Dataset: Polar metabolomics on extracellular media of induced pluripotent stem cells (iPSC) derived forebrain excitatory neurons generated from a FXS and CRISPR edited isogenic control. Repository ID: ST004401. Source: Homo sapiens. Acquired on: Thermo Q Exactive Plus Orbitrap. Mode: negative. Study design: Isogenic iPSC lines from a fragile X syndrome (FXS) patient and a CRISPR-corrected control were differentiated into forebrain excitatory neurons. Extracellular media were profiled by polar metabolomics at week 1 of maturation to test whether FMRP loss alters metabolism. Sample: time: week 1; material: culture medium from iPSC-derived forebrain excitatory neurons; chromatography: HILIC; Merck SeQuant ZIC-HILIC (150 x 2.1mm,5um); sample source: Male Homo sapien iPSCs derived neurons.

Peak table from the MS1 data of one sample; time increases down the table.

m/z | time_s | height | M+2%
108.027 | 91 | 3.2e4 | -
235.083 | 91 | 3.2e4 | -
166.025 | 92 | 3.5e4 | -
163.014 | 94 | 3.8e4 | -
136.039 | 94 | 3.7e4 | -
88.039 | 97 | 5.6e4 | -
95.979 | 97 | 4.7e4 | -
85.039 | 97 | 4.2e4 | -
71.013 | 97 | 4.1e4 | -
94.037 | 98 | 4.8e4 | -
171.030 | 98 | 4.7e4 | -
135.044 | 98 | 4.5e4 | -
188.939 | 98 | 3.8e4 | -
161.035 | 98 | 3.7e4 | -
165.030 | 98 | 3.2e4 | -
151.039 | 100 | 5.0e4 | -
220.101 | 100 | 5.0e4 | -
90.970 | 100 | 4.7e4 | -
147.019 | 101 | 4.5e4 | -
128.071 | 101 | 3.6e4 | -
127.014 | 103 | 5.2e4 | -
139.006 | 103 | 5.1e4 | -
113.023 | 103 | 4.4e4 | -
111.008 | 103 | 3.3e4 | -
133.991 | 103 | 3.2e4 | -
151.014 | 104 | 3.7e4 | -
160.014 | 104 | 3.6e4 | -
156.066 | 104 | 3.3e4 | -
99.055 | 106 | 4.9e4 | -
93.027 | 106 | 4.8e4 | -
126.055 | 106 | 4.7e4 | -
167.045 | 106 | 4.5e4 | -
107.060 | 106 | 4.4e4 | -
153.066 | 106 | 4.2e4 | -
83.032 | 106 | 4.0e4 | -
192.041 | 106 | 3.8e4 | -
117.020 | 107 | 1.9e5 | -
121.003 | 107 | 6.3e4 | -
93.019 | 107 | 5.2e4 | -
103.029 | 107 | 5.2e4 | -
130.929 | 107 | 5.2e4 | -
107.031 | 107 | 5.0e4 | -
191.118 | 107 | 3.6e4 | -
136.998 | 108 | 6.0e4 | -
175.025 | 108 | 5.8e4 | -
137.940 | 108 | 5.6e4 | -
165.018 | 108 | 5.2e4 | -
179.093 | 108 | 4.9e4 | -
109.051 | 108 | 4.5e4 | -
206.068 | 108 | 4.4e4 | -
85.998 | 108 | 3.6e4 | -
174.049 | 108 | 3.4e4 | -
203.076 | 108 | 3.3e4 | -
136.039 | 110 | 3.6e4 | -
108.027 | 110 | 3.5e4 | -
142.050 | 111 | 5.7e4 | -
90.970 | 111 | 3.9e4 | -
154.025 | 111 | 3.5e4 | -
165.040 | 113 | 1.5e5 | -
223.028 | 113 | 5.6e4 | -
353.201 | 113 | 3.7e4 | -
249.149 | 113 | 3.5e4 | -
239.060 | 113 | 9.6e4 | -
313.079 | 113 | 4.0e4 | -
117.020 | 114 | 2.1e5 | -
106.043 | 114 | 8.4e4 | -
106.048 | 114 | 7.7e4 | -
207.088 | 114 | 7.2e4 | -
309.175 | 114 | 7.0e4 | -
194.056 | 114 | 6.4e4 | -
176.093 | 114 | 5.8e4 | -
215.057 | 114 | 5.8e4 | -
176.065 | 114 | 5.3e4 | -
188.046 | 114 | 5.1e4 | -
186.067 | 114 | 5.0e4 | -
175.098 | 114 | 5.0e4 | -
149.071 | 114 | 4.7e4 | -
215.105 | 114 | 4.6e4 | -
174.086 | 114 | 4.4e4 | -
95.979 | 114 | 4.2e4 | -
211.081 | 114 | 4.2e4 | -
160.087 | 114 | 3.9e4 | -
163.025 | 114 | 3.9e4 | -
252.090 | 114 | 3.8e4 | -
207.052 | 114 | 3.7e4 | -
107.039 | 114 | 3.7e4 | -
113.023 | 114 | 3.6e4 | -
228.100 | 114 | 3.4e4 | -
205.109 | 114 | 3.3e4 | -
165.030 | 114 | 3.2e4 | -
254.069 | 114 | 3.0e4 | -
208.062 | 116 | 6.2e4 | -
139.061 | 116 | 4.5e4 | -
112.984 | 116 | 4.2e4 | -
111.008 | 116 | 4.2e4 | -
221.068 | 116 | 4.2e4 | -
269.079 | 116 | 3.7e4 | -
171.102 | 117 | 6.3e4 | -
437.241 | 117 | 5.3e4 | -
248.080 | 117 | 2.5e5 | -
252.073 | 117 | 1.1e5 | -
530.103 | 117 | 4.7e4 | -
269.131 | 119 | 1.3e5 | -
611.349 | 119 | 1.0e5 | -
249.186 | 119 | 9.1e4 | -
228.205 | 119 | 6.7e4 | -
253.217 | 119 | 5.1e4 | -
447.135 | 119 | 4.2e4 | -
233.155 | 119 | 3.6e4 | -
255.088 | 119 | 3.3e4 | -
285.134 | 119 | 3.0e4 | -
268.069 | 119 | 7.1e4 | -
295.228 | 119 | 5.5e4 | -
353.050 | 119 | 4.5e4 | -
494.145 | 119 | 3.7e4 | -
117.020 | 120 | 2.6e5 | -
106.036 | 120 | 1.1e5 | -
195.067 | 120 | 9.0e4 | -
269.212 | 120 | 8.2e4 | -
213.186 | 120 | 8.1e4 | -
248.582 | 120 | 6.6e4 | -
225.186 | 120 | 3.3e4 | -
241.072 | 120 | 1.3e5 | -
367.065 | 121 | 1.6e5 | -
269.140 | 122 | 2.4e5 | -
185.154 | 124 | 2.0e5 | -
211.134 | 124 | 1.5e5 | -
104.366 | 124 | 1.1e5 | -
482.109 | 125 | 2.8e5 | -
679.217 | 125 | 1.8e5 | -
223.073 | 125 | 1.5e5 | -
78.956 | 126 | 2.7e5 | -
78.955 | 126 | 2.7e5 | -
104.141 | 126 | 2.6e5 | -
490.112 | 126 | 1.9e5 | -
117.284 | 126 | 1.7e5 | -
263.033 | 126 | 1.6e5 | -
97.162 | 127 | 1.2e5 | -
253.145 | 129 | 1.3e5 | -
454.115 | 129 | 2.3e5 | -
165.040 | 130 | 1.6e5 | -
220.101 | 130 | 9.1e4 | -
221.154 | 130 | 7.8e4 | -
673.226 | 132 | 7.6e4 | -
224.094 | 133 | 1.4e5 | -
248.080 | 133 | 8.8e4 | -
211.098 | 133 | 5.7e4 | -
468.045 | 133 | 1.1e5 | -
277.018 | 133 | 3.8e4 | -
134.894 | 134 | 1.1e5 | -
165.018 | 134 | 7.1e4 | -
135.044 | 134 | 6.6e4 | -
113.023 | 134 | 6.1e4 | -
115.039 | 134 | 5.9e4 | -
171.030 | 134 | 5.4e4 | -
234.100 | 134 | 5.1e4 | -
329.234 | 134 | 3.1e4 | -
163.076 | 136 | 2.6e5 | -
84.027 | 136 | 1.0e5 | -
92.013 | 136 | 7.9e4 | -
180.041 | 136 | 6.8e4 | -
456.131 | 136 | 5.6e4 | -
269.249 | 136 | 3.0e4 | -
351.033 | 136 | 6.0e4 | -
135.055 | 137 | 2.7e5 | -
201.078 | 137 | 2.6e5 | -
76.003 | 137 | 2.5e5 | -
135.067 | 137 | 2.4e5 | -
89.013 | 137 | 2.2e5 | -
211.073 | 137 | 2.0e5 | -
142.040 | 137 | 1.8e5 | -
113.034 | 137 | 1.7e5 | -
241.084 | 137 | 1.4e5 | -
122.071 | 137 | 1.3e5 | -
95.060 | 137 | 1.0e5 | -
100.998 | 137 | 1.0e5 | -
190.062 | 137 | 9.2e4 | -
100.003 | 137 | 8.5e4 | -
93.044 | 137 | 8.5e4 | -
141.066 | 137 | 8.4e4 | -
123.044 | 137 | 7.7e4 | -
96.044 | 137 | 6.6e4 | -
143.070 | 137 | 6.4e4 | -
176.093 | 137 | 6.3e4 | -
206.068 | 137 | 5.7e4 | -
141.020 | 137 | 5.6e4 | -
215.105 | 137 | 5.6e4 | -
119.048 | 137 | 5.5e4 | -
148.070 | 137 | 5.4e4 | -
134.059 | 137 | 5.3e4 | -
127.014 | 137 | 5.0e4 | -
84.044 | 137 | 4.8e4 | -
265.121 | 137 | 4.6e4 | -
271.131 | 137 | 4.5e4 | -
168.077 | 137 | 4.3e4 | -
343.132 | 137 | 4.1e4 | -
160.087 | 137 | 4.1e4 | -
245.079 | 137 | 3.5e4 | -
277.156 | 137 | 3.1e4 | -
150.030 | 138 | 2.6e5 | -
97.039 | 138 | 2.6e5 | -
160.062 | 138 | 2.5e5 | -
212.094 | 138 | 2.5e5 | -
117.020 | 138 | 2.2e5 | -
100.039 | 138 | 2.1e5 | -
139.050 | 138 | 1.8e5 | -
440.098 | 138 | 1.6e5 | -
151.050 | 138 | 1.6e5 | -
199.062 | 138 | 1.6e5 | -
176.082 | 138 | 1.5e5 | -
110.024 | 138 | 1.5e5 | -
104.024 | 138 | 1.4e5 | -
185.046 | 138 | 1.4e5 | -
94.040 | 138 | 1.4e5 | -
127.050 | 138 | 1.3e5 | -
108.032 | 138 | 1.2e5 | -
146.046 | 138 | 9.7e4 | -
123.066 | 138 | 8.4e4 | -
116.034 | 138 | 8.0e4 | -
197.058 | 138 | 7.9e4 | -
151.070 | 138 | 7.8e4 | -
126.019 | 138 | 7.7e4 | -
189.089 | 138 | 7.6e4 | -
139.061 | 138 | 6.7e4 | -
163.112 | 138 | 6.3e4 | -
149.071 | 138 | 6.3e4 | -
141.030 | 138 | 6.1e4 | -
126.030 | 138 | 6.0e4 | -
131.060 | 138 | 5.9e4 | -
164.057 | 138 | 5.5e4 | -
192.088 | 138 | 5.3e4 | -
72.992 | 138 | 4.8e4 | -
271.095 | 138 | 4.4e4 | -
208.062 | 138 | 4.3e4 | -
221.104 | 139 | 6.1e4 | -
530.103 | 139 | 4.5e4 | -
115.050 | 140 | 1.5e5 | -
137.046 | 140 | 1.3e5 | -
97.003 | 140 | 1.1e5 | -
73.016 | 140 | 1.1e5 | -
121.003 | 140 | 8.4e4 | -
125.071 | 140 | 7.3e4 | -
199.098 | 140 | 5.8e4 | -
93.019 | 140 | 5.6e4 | -
190.081 | 140 | 5.1e4 | -
85.003 | 140 | 4.9e4 | -
254.116 | 140 | 4.3e4 | -
188.046 | 140 | 4.0e4 | -
245.116 | 140 | 3.0e4 | -
121.028 | 141 | 1.9e5 | -
122.975 | 141 | 1.3e5 | -
106.980 | 141 | 1.3e5 | -
135.970 | 141 | 1.2e5 | -
146.024 | 141 | 9.9e4 | -
115.003 | 141 | 7.0e4 | -
166.017 | 141 | 6.5e4 | -
152.001 | 141 | 5.4e4 | -
137.940 | 141 | 5.4e4 | -
301.121 | 141 | 5.3e4 | -
141.091 | 141 | 5.3e4 | -
269.104 | 141 | 4.8e4 | -
165.019 | 141 | 4.2e4 | -
415.141 | 142 | 3.5e4 | -
127.075 | 143 | 5.7e4 | -
107.049 | 143 | 5.5e4 | -
151.039 | 143 | 5.5e4 | -
79.956 | 143 | 5.3e4 | -
99.055 | 143 | 4.2e4 | -
185.118 | 143 | 3.9e4 | -
280.132 | 143 | 3.5e4 | -
229.108 | 143 | 3.2e4 | -
229.941 | 143 | 3.2e4 | -
207.012 | 144 | 1.9e5 | -
185.027 | 144 | 1.2e5 | -
171.102 | 144 | 1.1e5 | -
482.070 | 144 | 8.2e4 | -
265.148 | 144 | 5.3e4 | -
175.098 | 144 | 4.4e4 | -
248.973 | 144 | 4.2e4 | -
297.244 | 144 | 3.1e4 | -
243.171 | 144 | 3.0e4 | -
498.013 | 144 | 2.5e5 | 4
350.028 | 144 | 9.5e4 | -
228.160 | 144 | 8.1e4 | -
683.101 | 144 | 3.7e4 | -
255.088 | 144 | 3.6e4 | -
253.217 | 144 | 3.4e4 | -
238.128 | 146 | 7.3e4 | -
264.147 | 146 | 6.8e4 | -
163.070 | 146 | 4.2e4 | -
684.221 | 146 | 3.9e4 | -
152.082 | 146 | 3.9e4 | -
466.114 | 146 | 3.5e4 | -
263.140 | 146 | 3.1e4 | -
273.125 | 146 | 2.4e5 | -
186.113 | 147 | 2.4e5 | -
458.145 | 147 | 1.0e5 | -
154.086 | 147 | 9.4e4 | -
187.098 | 147 | 8.9e4 | -
100.984 | 147 | 6.3e4 | -
142.050 | 147 | 5.7e4 | -
360.239 | 147 | 5.1e4 | -
186.042 | 147 | 4.9e4 | -
212.005 | 147 | 4.8e4 | -
217.084 | 147 | 4.6e4 | -
229.155 | 147 | 3.4e4 | -
259.119 | 147 | 3.3e4 | -
242.566 | 149 | 1.5e5 | -
218.082 | 149 | 1.5e5 | -
157.086 | 149 | 7.2e4 | -
181.051 | 149 | 5.6e4 | -
128.071 | 149 | 5.1e4 | -
215.068 | 149 | 4.9e4 | -
231.974 | 149 | 3.7e4 | -
228.100 | 149 | 3.2e4 | -
261.134 | 149 | 3.0e4 | -
266.116 | 149 | 7.8e4 | -
281.108 | 149 | 6.4e4 | -
236.094 | 149 | 4.4e4 | -
276.100 | 149 | 3.8e4 | -
298.942 | 149 | 3.3e4 | -
116.901 | 150 | 7.2e4 | -
155.045 | 150 | 4.4e4 | -
145.059 | 150 | 3.5e4 | -
196.010 | 151 | 1.2e5 | -
72.008 | 151 | 5.4e4 | -
194.905 | 151 | 5.0e4 | -
226.891 | 153 | 1.1e5 | -
161.899 | 153 | 9.2e4 | -
90.970 | 153 | 5.2e4 | -
168.049 | 153 | 5.1e4 | -
613.059 | 153 | 1.0e5 | -
228.089 | 154 | 2.8e5 | -
152.046 | 154 | 2.5e5 | -
200.057 | 154 | 2.0e5 | -
140.045 | 154 | 1.7e5 | -
243.100 | 154 | 1.7e5 | -
166.887 | 154 | 1.5e5 | -
226.073 | 154 | 1.5e5 | -
193.072 | 154 | 1.5e5 | -
119.035 | 154 | 1.3e5 | -
149.082 | 154 | 1.1e5 | -
189.041 | 154 | 1.1e5 | -
187.073 | 154 | 1.0e5 | -
109.003 | 154 | 9.3e4 | -
112.050 | 154 | 8.2e4 | -
269.116 | 154 | 8.1e4 | -
227.068 | 154 | 7.5e4 | -
217.084 | 154 | 7.4e4 | -
141.030 | 154 | 6.1e4 | -
192.089 | 154 | 6.0e4 | -
125.071 | 154 | 5.9e4 | -
137.940 | 154 | 5.6e4 | -
160.087 | 154 | 5.3e4 | -
84.044 | 154 | 5.3e4 | -
270.111 | 154 | 5.3e4 | -
294.111 | 154 | 5.2e4 | -
245.116 | 154 | 5.1e4 | -
226.092 | 154 | 5.1e4 | -
221.068 | 154 | 5.0e4 | -
263.105 | 154 | 4.8e4 | -
271.132 | 154 | 4.6e4 | -
112.014 | 154 | 4.5e4 | -
256.095 | 154 | 4.2e4 | -
283.132 | 154 | 4.2e4 | -
283.096 | 154 | 4.1e4 | -
211.062 | 154 | 4.0e4 | -
71.012 | 154 | 3.9e4 | -
292.132 | 154 | 3.8e4 | -
258.111 | 154 | 3.6e4 | -
265.084 | 154 | 3.6e4 | -
307.106 | 154 | 3.5e4 | -
246.100 | 155 | 6.6e4 | -
117.020 | 156 | 2.6e5 | -
200.094 | 156 | 2.6e5 | -
156.056 | 156 | 2.5e5 | -
162.078 | 156 | 2.2e5 | -
158.071 | 156 | 2.2e5 | -
191.057 | 156 | 2.0e5 | -
147.030 | 156 | 1.8e5 | -
148.062 | 156 | 1.5e5 | -
98.035 | 156 | 1.5e5 | -
149.054 | 156 | 1.0e5 | -
149.035 | 156 | 9.8e4 | -
195.067 | 156 | 9.5e4 | -
118.898 | 156 | 9.2e4 | -
160.070 | 156 | 9.0e4 | -
214.109 | 156 | 8.5e4 | -
219.088 | 156 | 7.9e4 | -
126.030 | 156 | 7.9e4 | -
207.088 | 156 | 7.9e4 | -
170.072 | 156 | 7.7e4 | -
178.073 | 156 | 7.6e4 | -
164.065 | 156 | 7.6e4 | -
121.003 | 156 | 7.3e4 | -
76.987 | 156 | 7.1e4 | -
116.911 | 156 | 6.8e4 | -
137.054 | 156 | 6.6e4 | -
107.060 | 156 | 6.5e4 | -
139.014 | 156 | 6.2e4 | -
